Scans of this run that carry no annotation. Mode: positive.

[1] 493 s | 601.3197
vs [>50%] | 601.3204
s [15-50%] | 315.1006
m [4-15%] | 546.2590 545.2567 527.2479 501.2654 499.2508 471.1817 259.0368 179.0697

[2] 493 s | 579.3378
vs [>50%] | 262.9978
s [15-50%] | 319.0625 244.9869 235.0020 180.9912
m [4-15%] | 264.0012 237.0557 219.0074 216.9921 199.0016

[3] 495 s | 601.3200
vs [>50%] | 601.3203
s [15-50%] | 545.2576 315.1001 259.0360
m [4-15%] | 546.2579 527.2460 499.2493 471.1824 316.1039 179.0695

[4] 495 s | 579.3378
vs [>50%] | 262.9978
s [15-50%] | 244.9870 235.0028 180.9916
m [4-15%] | 449.2006 319.0621 264.0014 237.0548 219.0078 199.0027

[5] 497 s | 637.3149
vs [>50%] | 581.2514
s [15-50%] | 637.3151 582.2546 525.1880 393.0912 337.0275
m [4-15%] | 583.2569 526.1903 469.1238 147.1183

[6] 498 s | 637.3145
vs [>50%] | 581.2509
s [15-50%] | 637.3141 582.2538 525.1870 393.0909 337.0274
m [4-15%] | 583.2571 526.1899 394.0947 147.1181

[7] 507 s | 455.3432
vs [>50%] | 455.3412
m [4-15%] | 453.3377 438.3515 437.3436 407.3366
w [<4%] | 452.3109 203.1824 149.0620 140.0688 105.0331

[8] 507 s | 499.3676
vs [>50%] | 499.3668
m [4-15%] | 497.3874 497.3394
w [<4%] | 497.2860 496.5829 496.3798 143.0690 109.1018

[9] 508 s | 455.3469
vs [>50%] | 455.3405
s [15-50%] | 438.3483 437.3460
m [4-15%] | 453.3415 435.3268 187.1458 149.1338 149.0599 109.1063 107.0852

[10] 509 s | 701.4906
vs [>50%] | 701.4902
m [4-15%] | 699.4561 365.1360 184.0751
w [<4%] | 698.4716 659.2907 310.2771 309.2839 133.0871

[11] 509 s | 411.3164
vs [>50%] | 411.3124
s [15-50%] | 186.2237 107.0879

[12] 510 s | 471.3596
vs [>50%] | 469.3665 453.3423 121.1009
s [15-50%] | 425.3417 287.2035 255.2197 191.1784 153.0933 135.1173 109.1033

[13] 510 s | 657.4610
vs [>50%] | 657.4615
m [4-15%] | 339.1130
w [<4%] | 655.4329 340.1148 338.1158 337.1053

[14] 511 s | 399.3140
vs [>50%] | 399.3118
m [4-15%] | 397.2985 337.1189 125.0606 119.0874 115.0757 109.1022 97.1048 97.0658 95.0865

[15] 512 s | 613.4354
vs [>50%] | 613.4341
s [15-50%] | 611.4138 317.1758
m [4-15%] | 611.9188 427.3625
w [<4%] | 610.3478 337.1156 315.1592 149.1003 125.1004

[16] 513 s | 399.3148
vs [>50%] | 399.3120
m [4-15%] | 397.3123 149.0595 143.0726 115.9648 97.0667

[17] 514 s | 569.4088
vs [>50%] | 569.4089
w [<4%] | 567.3694 566.4113 368.3580 337.1086 163.1455 153.0927 125.0959

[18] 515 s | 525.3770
vs [>50%] | 525.3811 523.3664
m [4-15%] | 523.5991 522.6039 522.3535 313.2760 212.0958 211.0937 149.0983 109.1038

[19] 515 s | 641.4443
vs [>50%] | 641.4426
m [4-15%] | 639.4348 337.1072 325.1990 305.1631
w [<4%] | 638.9166 447.2974 415.2398 345.2065 227.1330

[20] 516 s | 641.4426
vs [>50%] | 641.4431
m [4-15%] | 639.4264 337.1061 325.2027 305.1623 227.1295
w [<4%] | 638.4601 338.1135 326.2027 117.0936

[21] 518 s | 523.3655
vs [>50%] | 523.3665
s [15-50%] | 521.3495
w [<4%] | 483.3607

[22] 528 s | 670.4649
vs [>50%] | 670.4639
m [4-15%] | 667.5195
w [<4%] | 668.5259 668.4919 667.4472 389.2503 365.1387 175.1334 157.1025 117.0913

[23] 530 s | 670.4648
vs [>50%] | 670.4628
w [<4%] | 667.5072 621.4255 563.3845 505.3392 447.2925 407.2096 389.2567 365.1382 117.0907

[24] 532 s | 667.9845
vs [>50%] | 665.5037
s [15-50%] | 665.4017 664.4732 565.3969 447.2971 389.2572 365.1404 325.1999 175.1321 117.0922

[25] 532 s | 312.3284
vs [>50%] | 312.3287 149.0607
s [15-50%] | 105.0348
m [4-15%] | 88.0760
w [<4%] | 310.3153 150.0608

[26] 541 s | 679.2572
vs [>50%] | 365.1387
s [15-50%] | 366.1414 337.1068
m [4-15%] | 338.1115
w [<4%] | 677.4690 367.1450 233.1753 117.0917 115.0764 108.0866

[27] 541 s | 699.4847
vs [>50%] | 699.4838
w [<4%] | 697.4637 696.4717 621.4153 505.3354 447.2962 389.2502 233.1751 175.1313 117.0925

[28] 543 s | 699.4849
vs [>50%] | 699.4835
w [<4%] | 697.4683 679.4606 563.3782 505.3342 447.2997 389.2546 186.1268 117.0922 115.0744

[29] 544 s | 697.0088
vs [>50%] | 694.4632 693.4606 505.3424
s [15-50%] | 695.4873 447.2941 233.1750 186.1232 175.1334 117.0899 115.0784

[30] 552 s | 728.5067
vs [>50%] | 728.5058
s [15-50%] | 726.1711 725.8452 725.5053
m [4-15%] | 726.5081
w [<4%] | 447.2928 389.2515 186.1247 175.1331 117.0898

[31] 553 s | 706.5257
vs [>50%] | 365.1377
s [15-50%] | 366.1411 117.0918
m [4-15%] | 233.1740 175.1323 157.1238 115.0757 108.0861 99.0811 87.0448

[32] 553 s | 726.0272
vs [>50%] | 723.4128 679.4645 621.4245 563.3881 505.3445 447.2924 389.2562 186.1247 175.1329 117.0917

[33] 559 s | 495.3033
vs [>50%] | 495.3043
w [<4%] | 492.5522 337.1067 209.1187

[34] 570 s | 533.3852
vs [>50%] | 533.3867
s [15-50%] | 531.3892
m [4-15%] | 337.1053
w [<4%] | 381.8098

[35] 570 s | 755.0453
vs [>50%] | 563.3876 447.3003 445.2367 175.1346 117.0908
s [15-50%] | 751.5215 621.4208 505.3450 184.0737 99.0804

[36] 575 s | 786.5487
vs [>50%] | 786.5477
m [4-15%] | 505.3398 184.0722 175.1337 117.0912
w [<4%] | 621.4222 563.3799 389.2512 233.1772 186.1220

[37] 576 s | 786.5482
vs [>50%] | 786.5476
m [4-15%] | 447.2948 117.0914
w [<4%] | 679.4720 621.4205 563.3782 505.3394 389.2540 186.1254 175.1328

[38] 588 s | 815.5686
vs [>50%] | 815.5660
m [4-15%] | 563.3790 447.2976 186.1230
w [<4%] | 679.4623 621.4137 389.2551 337.1037 175.1331 117.0916

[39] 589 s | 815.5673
vs [>50%] | 815.5681
m [4-15%] | 505.3382 447.2914
w [<4%] | 679.4665 621.4216 563.3812 337.1062 175.1326 157.1037 117.0911

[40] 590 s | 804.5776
vs [>50%] | 621.4218 563.3813 505.3375 447.2946 389.2502 117.0913
s [15-50%] | 802.8901 679.4639 233.1752 175.1324

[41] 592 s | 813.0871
vs [>50%] | 795.5505 621.4202 563.3781 505.3365 447.2969 389.2539 233.1756 186.1239 175.1348 117.0918

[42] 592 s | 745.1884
vs [>50%] | 745.1826
m [4-15%] | 742.5251 737.5132 679.4634 505.3365 467.3090 447.2937 409.2683 337.1076 117.0895

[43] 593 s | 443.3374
vs [>50%] | 443.3363
m [4-15%] | 441.3286 389.1778 333.1089 287.1114 179.0696

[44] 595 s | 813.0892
vs [>50%] | 621.4298 505.3398 447.2935 337.1062 186.1227 175.1316 117.0916
s [15-50%] | 679.4685 563.4105 389.2479

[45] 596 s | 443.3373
vs [>50%] | 443.3370
m [4-15%] | 441.3228 389.1689 259.0306
w [<4%] | 333.1163

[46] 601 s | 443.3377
vs [>50%] | 443.3347
m [4-15%] | 441.3245 389.1698 315.0983 179.0645

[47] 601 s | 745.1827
vs [>50%] | 745.1835
m [4-15%] | 737.5217 505.3358 496.3343 467.3143 438.2893 409.2675 175.1331
w [<4%] | 679.4518 563.3796

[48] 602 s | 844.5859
vs [>50%] | 844.5874
m [4-15%] | 737.5056 679.4694 621.4196 563.3771 505.3339 389.2514 337.1054 117.0901
w [<4%] | 795.5430

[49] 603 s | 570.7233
vs [>50%] | 570.7240
m [4-15%] | 337.1033 203.0888 87.0464
w [<4%] | 423.1802 389.2523 365.1440

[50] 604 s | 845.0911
vs [>50%] | 845.0900
m [4-15%] | 843.5776 737.5038 679.4613 563.3785 447.2951 175.1331
w [<4%] | 621.4235 389.2560 117.0899

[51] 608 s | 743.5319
vs [>50%] | 679.4650 563.3762 525.3521 496.3322 467.8148 467.3113 447.2948 438.7925 337.1061 117.0944

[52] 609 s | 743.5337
vs [>50%] | 679.4610 621.4258 554.3771 467.3088 447.2949 438.2921 389.2483 117.0912
s [15-50%] | 438.7921 409.2763

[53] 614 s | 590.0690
vs [>50%] | 590.0700
m [4-15%] | 447.2964 249.0647 232.1155 203.0882 174.0732 99.0818
w [<4%] | 365.1436 233.1137 175.0703

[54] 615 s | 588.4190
vs [>50%] | 586.0641 563.3851 558.0209 389.2498 232.1132 174.0703 117.0907
s [15-50%] | 438.2918 204.0916 203.0883

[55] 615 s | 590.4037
vs [>50%] | 590.4033
m [4-15%] | 447.2932
w [<4%] | 563.3777 503.3324 380.2466 365.1458 209.0287 175.1338 175.0707 174.0708

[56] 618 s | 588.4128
vs [>50%] | 563.3832 558.0162 505.3406 232.1164 203.0946
s [15-50%] | 496.3320 447.2877 389.2504 249.0606 174.0756

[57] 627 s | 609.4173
vs [>50%] | 609.4161
m [4-15%] | 505.3367 447.2953 389.2521
w [<4%] | 438.2839 351.2252 203.0925 174.0723 157.1029 117.0912

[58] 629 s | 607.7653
vs [>50%] | 563.3760 505.3332 496.8336 447.2958 438.2893 389.2542 313.2003 232.1142 203.0922 174.0736

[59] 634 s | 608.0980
vs [>50%] | 563.3809 505.3312 496.8392 447.2912 438.2908 380.2450 273.1873 186.1254 174.0717 117.0915

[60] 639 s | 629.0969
vs [>50%] | 629.0983
m [4-15%] | 621.4193 563.3746 505.3345 447.2969 409.2668 389.2531
w [<4%] | 467.3083 438.2914 117.0916

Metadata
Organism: Homo sapiens
Instrument: maXis
Preparation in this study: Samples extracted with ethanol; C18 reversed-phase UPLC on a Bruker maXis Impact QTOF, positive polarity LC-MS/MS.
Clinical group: healthy late preterm infant
Method: C18 RP-UPLC maXis Impact positive mode
Material: oral cavity swab
